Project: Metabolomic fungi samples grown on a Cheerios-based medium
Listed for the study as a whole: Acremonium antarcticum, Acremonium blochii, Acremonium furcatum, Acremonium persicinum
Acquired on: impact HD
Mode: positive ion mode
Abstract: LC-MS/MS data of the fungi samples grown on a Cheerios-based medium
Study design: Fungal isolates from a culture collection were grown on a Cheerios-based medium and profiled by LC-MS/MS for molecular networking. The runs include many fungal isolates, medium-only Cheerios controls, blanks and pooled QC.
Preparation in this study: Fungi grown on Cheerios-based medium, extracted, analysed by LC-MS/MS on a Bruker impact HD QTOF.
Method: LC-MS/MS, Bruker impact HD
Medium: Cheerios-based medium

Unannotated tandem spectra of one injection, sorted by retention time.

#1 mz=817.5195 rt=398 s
Mz 817.5198 Int 999 | Mz 761.4580 Int 28 | Mz 732.4715 Int 18 | Mz 645.4078 Int 10 | Mz 762.4609 Int 9 | Mz 733.4625 Int 8

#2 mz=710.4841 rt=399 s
Mz 330.1331 Int 999 | Mz 284.1279 Int 901 | Mz 376.1387 Int 871 | Mz 302.1379 Int 779 | Mz 348.1433 Int 653 | Mz 386.1964 Int 640 | Mz 374.1231 Int 474 | Mz 286.1419 Int 447
Mz 358.2010 Int 380 | Mz 312.1232 Int 284

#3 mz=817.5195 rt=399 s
Mz 817.5190 Int 999 | Mz 761.4606 Int 29 | Mz 123.0403 Int 16 | Mz 645.4109 Int 12 | Mz 814.5207 Int 11 | Mz 762.4633 Int 11 | Mz 815.5366 Int 9 | Mz 137.0550 Int 7
Mz 255.1174 Int 6 | Mz 269.1371 Int 6

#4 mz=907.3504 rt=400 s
Mz 907.3514 Int 999 | Mz 651.4083 Int 640 | Mz 652.4119 Int 307 | Mz 407.2408 Int 139 | Mz 488.2954 Int 112 | Mz 649.3960 Int 62 | Mz 197.0783 Int 59 | Mz 448.1969 Int 58
Mz 904.5505 Int 57 | Mz 653.4057 Int 56

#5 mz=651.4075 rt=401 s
Mz 651.4078 Int 999 | Mz 649.3928 Int 546 | Mz 595.3443 Int 63 | Mz 593.3297 Int 53 | Mz 596.3480 Int 25 | Mz 279.1553 Int 20 | Mz 594.3387 Int 17 | Mz 521.2697 Int 14
Mz 597.3477 Int 9 | Mz 137.0554 Int 8

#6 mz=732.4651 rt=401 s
Mz 732.4651 Int 999 | Mz 730.4502 Int 507 | Mz 676.4045 Int 56 | Mz 674.3872 Int 42 | Mz 279.1540 Int 25 | Mz 677.4063 Int 16 | Mz 675.3865 Int 15 | Mz 602.3344 Int 9
Mz 123.0405 Int 9 | Mz 137.0556 Int 9

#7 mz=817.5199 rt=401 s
Mz 817.5200 Int 999 | Mz 814.5283 Int 61 | Mz 761.4548 Int 31 | Mz 815.5342 Int 30 | Mz 407.2440 Int 25 | Mz 237.1069 Int 24 | Mz 459.2253 Int 18 | Mz 255.1204 Int 18
Mz 664.4106 Int 17 | Mz 223.0944 Int 17

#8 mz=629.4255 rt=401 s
Mz 627.3843 Int 999 | Mz 250.0688 Int 860 | Mz 123.0406 Int 699 | Mz 277.1420 Int 657 | Mz 329.1572 Int 547 | Mz 181.0822 Int 444 | Mz 137.0556 Int 422 | Mz 209.0770 Int 361
Mz 193.0824 Int 352 | Mz 197.0782 Int 350

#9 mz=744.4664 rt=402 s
Mz 744.4666 Int 999 | Mz 688.4039 Int 50 | Mz 690.4206 Int 33 | Mz 689.4091 Int 23 | Mz 691.4244 Int 10 | Mz 123.0390 Int 9 | Mz 181.0812 Int 7 | Mz 255.1222 Int 7
Mz 197.0756 Int 7 | Mz 209.0766 Int 6

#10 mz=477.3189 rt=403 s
Mz 477.3191 Int 999 | Mz 153.0535 Int 652 | Mz 171.0642 Int 446 | Mz 365.1922 Int 274 | Mz 417.2981 Int 171 | Mz 125.0581 Int 156 | Mz 475.4095 Int 134 | Mz 305.1712 Int 113
Mz 417.3686 Int 81 | Mz 135.0429 Int 79

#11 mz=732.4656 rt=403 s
Mz 732.4657 Int 999 | Mz 730.4521 Int 360 | Mz 209.0786 Int 100 | Mz 123.0416 Int 96 | Mz 137.0557 Int 90 | Mz 255.1178 Int 87 | Mz 197.0791 Int 84 | Mz 237.1085 Int 75
Mz 729.5027 Int 74 | Mz 477.3228 Int 61

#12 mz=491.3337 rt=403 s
Mz 491.3335 Int 999 | Mz 489.3164 Int 181 | Mz 209.0755 Int 56 | Mz 489.3865 Int 54 | Mz 123.0410 Int 48 | Mz 488.3653 Int 43 | Mz 197.0781 Int 31 | Mz 433.2535 Int 31
Mz 488.4142 Int 30 | Mz 163.0725 Int 26

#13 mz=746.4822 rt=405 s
Mz 746.4818 Int 999 | Mz 744.4672 Int 637 | Mz 690.4202 Int 54 | Mz 688.4067 Int 37 | Mz 691.4251 Int 19 | Mz 689.4084 Int 15 | Mz 453.1912 Int 8 | Mz 663.4079 Int 8
Mz 407.2440 Int 7

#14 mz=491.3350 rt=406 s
Mz 491.3361 Int 999 | Mz 489.3240 Int 155 | Mz 489.3656 Int 155 | Mz 488.3660 Int 89 | Mz 193.0811 Int 62 | Mz 267.1191 Int 56 | Mz 435.2657 Int 55 | Mz 179.1054 Int 53
Mz 277.1393 Int 53 | Mz 123.0791 Int 53

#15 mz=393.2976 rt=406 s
Mz 393.2981 Int 999 | Mz 149.0221 Int 491 | Mz 281.1720 Int 120 | Mz 150.0253 Int 61 | Mz 267.1773 Int 31 | Mz 391.2450 Int 25 | Mz 205.0843 Int 21 | Mz 266.1662 Int 19
Mz 109.0991 Int 18 | Mz 335.1833 Int 18

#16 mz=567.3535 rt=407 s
Mz 215.0700 Int 999 | Mz 289.1429 Int 912 | Mz 187.0750 Int 487 | Mz 317.1378 Int 476 | Mz 233.0805 Int 377 | Mz 261.1481 Int 325 | Mz 290.1471 Int 278 | Mz 275.1288 Int 267
Mz 261.0745 Int 265 | Mz 243.0637 Int 256

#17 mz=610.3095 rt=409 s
Mz 610.3137 Int 999 | Mz 123.0408 Int 482 | Mz 407.2392 Int 390 | Mz 237.1095 Int 353 | Mz 197.0774 Int 316 | Mz 179.0656 Int 314 | Mz 223.0953 Int 314 | Mz 137.0576 Int 281
Mz 338.3409 Int 270 | Mz 295.1514 Int 262

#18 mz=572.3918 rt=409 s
Mz 572.3929 Int 999 | Mz 248.1257 Int 268 | Mz 460.2669 Int 246 | Mz 266.1382 Int 196 | Mz 123.0412 Int 163 | Mz 512.3707 Int 151 | Mz 181.0810 Int 147 | Mz 202.1205 Int 123
Mz 400.2415 Int 120 | Mz 237.1093 Int 118

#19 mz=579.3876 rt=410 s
Mz 579.3881 Int 999 | Mz 281.1711 Int 202 | Mz 321.2028 Int 163 | Mz 299.2209 Int 86 | Mz 122.0946 Int 82 | Mz 123.0414 Int 57 | Mz 577.3641 Int 54 | Mz 467.2637 Int 50
Mz 235.1296 Int 43 | Mz 209.0794 Int 41

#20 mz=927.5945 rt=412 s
Mz 927.5945 Int 999 | Mz 279.1565 Int 96 | Mz 219.1223 Int 69 | Mz 407.2397 Int 64 | Mz 347.2078 Int 45 | Mz 151.0701 Int 44 | Mz 266.1490 Int 35 | Mz 616.3856 Int 31
Mz 663.4098 Int 22 | Mz 488.3032 Int 22

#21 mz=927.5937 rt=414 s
Mz 927.5933 Int 999 | Mz 407.2398 Int 192 | Mz 616.3835 Int 170 | Mz 219.1224 Int 59 | Mz 617.3875 Int 58 | Mz 663.4075 Int 44 | Mz 279.1562 Int 40 | Mz 266.1481 Int 35
Mz 408.2431 Int 33 | Mz 347.2069 Int 24

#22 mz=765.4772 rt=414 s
Mz 765.4782 Int 999 | Mz 467.2607 Int 311 | Mz 507.2940 Int 149 | Mz 468.2644 Int 70 | Mz 299.2215 Int 55 | Mz 281.1714 Int 50 | Mz 508.2935 Int 48 | Mz 123.0388 Int 34
Mz 209.0762 Int 24 | Mz 750.4949 Int 21

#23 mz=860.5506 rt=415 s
Mz 860.5510 Int 999 | Mz 858.5345 Int 70 | Mz 804.4871 Int 28 | Mz 805.4906 Int 12

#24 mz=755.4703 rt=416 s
Mz 755.4713 Int 999 | Mz 699.4056 Int 34 | Mz 700.4083 Int 15 | Mz 123.0408 Int 14 | Mz 753.4508 Int 13 | Mz 209.0791 Int 10 | Mz 137.0566 Int 7 | Mz 625.3376 Int 7
Mz 195.0971 Int 7 | Mz 237.1086 Int 7

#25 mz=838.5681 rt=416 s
Mz 402.1537 Int 999 | Mz 458.2174 Int 502 | Mz 384.1438 Int 498 | Mz 448.1601 Int 427 | Mz 356.1483 Int 322 | Mz 514.2797 Int 301 | Mz 420.1647 Int 300 | Mz 403.1577 Int 235
Mz 504.2215 Int 226 | Mz 430.1495 Int 226

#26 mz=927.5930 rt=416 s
Mz 927.5939 Int 999 | Mz 279.1552 Int 170 | Mz 663.4095 Int 142 | Mz 407.2393 Int 129 | Mz 266.1483 Int 121 | Mz 860.5450 Int 94 | Mz 924.3306 Int 83 | Mz 861.5536 Int 72
Mz 664.4097 Int 61 | Mz 408.2406 Int 51

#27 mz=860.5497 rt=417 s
Mz 860.5494 Int 999 | Mz 858.5336 Int 233 | Mz 804.4864 Int 29 | Mz 805.4884 Int 14 | Mz 802.4705 Int 8

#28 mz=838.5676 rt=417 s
Mz 402.1534 Int 999 | Mz 458.2174 Int 580 | Mz 384.1427 Int 577 | Mz 448.1594 Int 519 | Mz 356.1482 Int 393 | Mz 514.2783 Int 387 | Mz 338.1371 Int 333 | Mz 420.1634 Int 331
Mz 403.1580 Int 271 | Mz 504.2226 Int 216

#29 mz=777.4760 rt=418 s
Mz 777.4758 Int 999 | Mz 721.4160 Int 52 | Mz 723.4289 Int 26 | Mz 722.4179 Int 23 | Mz 774.5192 Int 14 | Mz 775.5171 Int 10 | Mz 279.1556 Int 10 | Mz 647.3362 Int 10
Mz 724.4274 Int 8 | Mz 197.0765 Int 8

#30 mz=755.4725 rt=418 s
Mz 755.4709 Int 999 | Mz 753.4620 Int 132 | Mz 321.0970 Int 118 | Mz 433.2222 Int 93 | Mz 377.1575 Int 90 | Mz 303.0833 Int 81 | Mz 301.0691 Int 78 | Mz 367.1023 Int 67
Mz 339.1078 Int 60 | Mz 319.0811 Int 59
